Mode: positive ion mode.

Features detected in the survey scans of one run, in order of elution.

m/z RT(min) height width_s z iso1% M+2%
541.518 14.76 1.2e1 7 - - -
246.873 14.76 9.7e0 7 - - -
895.352 14.76 2.8e1 8 - - -
622.576 14.76 1.6e1 6 - - -
482.430 14.76 1.6e1 7 - - -
256.906 14.76 1.5e1 4 - - -
624.600 14.76 1.4e1 4 - - -
658.565 14.76 1.3e1 4 - - -
100.957 14.76 9.1e0 5 - - -
604.538 14.77 2.0e1 5 - - -
467.411 14.77 5.1e0 3 - - -
632.550 14.78 1.8e1 12 - - -
617.514 14.78 8.1e0 5 - - -
654.574 14.78 7.1e0 4 - - -
271.086 14.79 1.7e1 6 - - -
862.415 14.79 1.5e1 5 - - -
582.551 14.79 1.0e1 4 - - -
542.158 14.79 9.1e0 4 - - -
577.522 14.79 5.2e0 3 - - -
526.482 14.80 1.7e1 4 - - -
182.182 14.80 7.1e0 7 - - -
539.149 14.81 4.5e1 7 - - -
223.984 14.81 2.4e1 8 - - -
494.428 14.81 1.9e1 5 - - -
594.561 14.81 1.6e1 4 - - -
593.554 14.81 1.5e1 3 - - -
614.517 14.81 1.0e1 6 - - -
520.451 14.82 2.0e1 4 - - -
114.014 14.82 1.0e1 3 - - -
311.242 14.82 3.6e1 4 - - -
101.077 14.82 2.3e1 4 - - -
578.521 14.82 1.8e1 4 - - -
468.400 14.82 9.6e0 5 - - -
628.507 14.82 8.1e0 4 - - -
541.153 14.83 3.7e1 3 - - -
856.436 14.83 2.1e1 4 - - -
680.638 14.83 1.3e1 7 - - -
137.969 14.83 8.7e0 6 - - -
467.241 14.84 1.8e1 5 - - -
256.903 14.84 1.6e1 4 - - -
560.490 14.85 1.7e1 7 - - -
624.583 14.85 1.5e1 3 - - -
688.613 14.85 9.1e0 7 - - -
250.866 14.85 6.1e0 4 - - -
644.551 14.86 1.8e1 3 - - -
103.961 14.86 9.5e0 4 - - -
450.362 14.86 6.1e0 4 - - -
606.543 14.87 2.6e1 6 - - -
620.572 14.87 2.6e1 6 - - -
927.132 14.87 1.5e1 6 - - -
495.457 14.87 1.5e1 5 - - -
649.595 14.87 1.2e1 4 - - -
895.334 14.87 3.3e1 12 - - -
608.562 14.87 2.8e1 5 - - -
270.598 14.87 1.4e1 5 - - -
539.162 14.88 5.2e1 3 - - -
271.083 14.88 2.5e1 7 - - -
522.461 14.88 2.1e1 6 - - -
101.509 14.88 1.6e1 5 - - -
101.968 14.88 1.4e1 3 - - -
779.457 14.88 6.1e0 3 - - -
524.477 14.89 2.0e1 5 1 50 -
593.529 14.89 1.2e1 5 - - -
224.991 14.89 1.1e1 4 - - -
311.245 14.90 4.6e1 8 - - -
142.992 14.90 3.9e1 11 - - -
466.242 14.90 3.5e1 13 - - -
839.421 14.90 2.8e1 4 - - -
483.248 14.90 1.1e1 5 - - -
715.134 14.90 9.1e0 4 - - -
564.504 14.91 2.8e1 9 - - -
520.458 14.91 2.3e1 5 - - -
596.565 14.91 2.0e1 6 - - -
656.572 14.91 1.4e1 3 - - -
551.483 14.91 1.2e1 5 - - -
660.593 14.92 1.8e1 5 - - -
241.881 14.92 1.5e1 3 - - -
245.875 14.93 4.8e1 11 - - -
538.494 14.93 2.6e1 10 - - -
647.373 14.93 1.1e1 4 - - -
536.486 14.93 2.2e1 7 - - -
482.432 14.93 2.0e1 7 - - -
674.600 14.93 1.9e1 5 - - -
466.405 14.93 1.5e1 5 - - -
284.900 14.94 3.8e1 10 - - -
117.965 14.94 2.3e1 10 - - -
532.448 14.94 1.8e1 16 - - -
570.451 14.94 1.8e1 3 - - -
563.488 14.94 1.1e1 4 - - -
185.987 14.94 1.0e1 3 - - -
544.158 14.94 6.1e0 5 - - -
590.515 14.95 2.8e1 5 - - -
605.550 14.95 1.5e1 6 - - -
111.978 14.96 1.2e1 5 - - -
670.569 14.96 1.0e1 9 - - -
313.890 14.97 1.4e1 2 - - -
672.580 14.97 1.0e1 4 - - -
270.089 14.98 3.4e1 5 - - -
567.521 14.98 1.4e1 4 - - -
112.092 14.98 1.0e1 6 - - -
